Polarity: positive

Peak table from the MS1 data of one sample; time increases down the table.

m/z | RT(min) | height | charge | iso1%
564.161 | 16.79 | 6.4e1 | - | -
564.512 | 16.79 | 5.9e1 | - | -
604.535 | 16.79 | 5.8e1 | - | -
520.110 | 16.79 | 5.0e1 | - | -
558.057 | 16.79 | 3.5e1 | - | -
533.448 | 16.79 | 2.2e1 | - | -
515.318 | 16.79 | 1.5e1 | - | -
656.568 | 16.80 | 4.3e1 | - | -
666.638 | 16.80 | 3.6e1 | - | -
637.449 | 16.80 | 1.8e1 | - | -
565.161 | 16.81 | 4.9e1 | - | -
706.638 | 16.81 | 3.2e1 | - | -
496.447 | 16.81 | 3.2e1 | - | -
704.657 | 16.81 | 2.9e1 | - | -
718.662 | 16.81 | 2.5e1 | - | -
732.664 | 16.81 | 2.1e1 | - | -
362.913 | 16.81 | 1.7e1 | - | -
610.582 | 16.82 | 6.4e1 | - | -
596.573 | 16.82 | 5.3e1 | - | -
658.567 | 16.82 | 4.7e1 | - | -
626.579 | 16.82 | 3.8e1 | - | -
542.523 | 16.83 | 2.5e1 | - | -
506.450 | 16.83 | 2.0e1 | - | -
618.554 | 16.84 | 6.8e1 | 1 | 48
605.542 | 16.84 | 4.0e1 | - | -
622.400 | 16.84 | 1.5e1 | - | -
621.565 | 16.84 | 4.6e1 | - | -
602.513 | 16.84 | 4.5e1 | - | -
706.656 | 16.84 | 3.0e1 | - | -
182.188 | 16.84 | 2.9e1 | - | -
554.526 | 16.85 | 5.2e1 | - | -
427.262 | 16.85 | 4.5e1 | - | -
326.858 | 16.85 | 1.5e1 | - | -
658.587 | 16.86 | 4.7e1 | - | -
536.488 | 16.86 | 4.3e1 | - | -
600.510 | 16.86 | 3.9e1 | - | -
589.508 | 16.86 | 3.6e1 | - | -
535.460 | 16.86 | 2.5e1 | - | -
616.535 | 16.87 | 5.3e1 | - | -
538.501 | 16.87 | 4.8e1 | - | -
644.556 | 16.87 | 4.4e1 | - | -
304.967 | 16.87 | 2.7e1 | - | -
667.633 | 16.87 | 2.4e1 | - | -
146.983 | 16.87 | 2.3e1 | - | -
496.457 | 16.87 | 2.0e1 | - | -
482.436 | 16.87 | 1.6e1 | - | -
579.518 | 16.88 | 4.6e1 | - | -
393.287 | 16.88 | 3.8e1 | - | -
553.505 | 16.88 | 3.1e1 | - | -
512.485 | 16.88 | 2.9e1 | - | -
629.520 | 16.88 | 2.7e1 | - | -
559.452 | 16.88 | 2.3e1 | - | -
103.964 | 16.88 | 1.9e1 | - | -
392.272 | 16.88 | 1.6e1 | - | -
257.136 | 16.88 | 1.2e1 | - | -
576.499 | 16.89 | 5.9e1 | - | -
670.583 | 16.89 | 3.3e1 | - | -
583.561 | 16.89 | 2.5e1 | - | -
596.561 | 16.90 | 6.0e1 | 1 | 59
660.595 | 16.90 | 5.1e1 | - | -
672.595 | 16.90 | 4.3e1 | - | -
518.423 | 16.90 | 2.1e1 | - | -
492.427 | 16.90 | 2.1e1 | - | -
731.651 | 16.90 | 1.3e1 | - | -
500.493 | 16.90 | 1.2e1 | - | -
620.562 | 16.90 | 6.5e1 | - | -
662.602 | 16.90 | 5.4e1 | - | -
678.632 | 16.90 | 4.7e1 | - | -
688.623 | 16.90 | 4.3e1 | - | -
574.501 | 16.90 | 3.9e1 | - | -
534.474 | 16.90 | 3.4e1 | - | -
698.622 | 16.90 | 3.1e1 | - | -
487.335 | 16.90 | 2.5e1 | - | -
720.654 | 16.90 | 2.5e1 | - | -
399.293 | 16.90 | 2.2e1 | - | -
590.524 | 16.91 | 6.9e1 | - | -
586.483 | 16.91 | 3.4e1 | - | -
217.099 | 16.91 | 2.0e1 | - | -
265.959 | 16.92 | 5.6e1 | - | -
690.628 | 16.92 | 4.9e1 | - | -
638.600 | 16.92 | 4.6e1 | - | -
524.487 | 16.92 | 4.1e1 | - | -
591.510 | 16.92 | 3.7e1 | - | -
338.320 | 16.92 | 3.3e1 | - | -
679.653 | 16.92 | 2.7e1 | - | -
521.447 | 16.92 | 1.9e1 | - | -
648.592 | 16.93 | 6.0e1 | - | -
562.502 | 16.93 | 5.1e1 | - | -
635.582 | 16.93 | 3.8e1 | - | -
605.537 | 16.93 | 3.5e1 | - | -
508.445 | 16.93 | 2.3e1 | - | -
694.597 | 16.93 | 2.2e1 | - | -
485.318 | 16.93 | 1.9e1 | - | -
607.559 | 16.94 | 4.6e1 | - | -
538.501 | 16.94 | 4.5e1 | - | -
651.600 | 16.94 | 3.9e1 | - | -
506.440 | 16.94 | 2.3e1 | - | -
639.593 | 16.94 | 2.0e1 | - | -
602.525 | 16.95 | 5.0e1 | - | -
666.647 | 16.95 | 3.9e1 | - | -
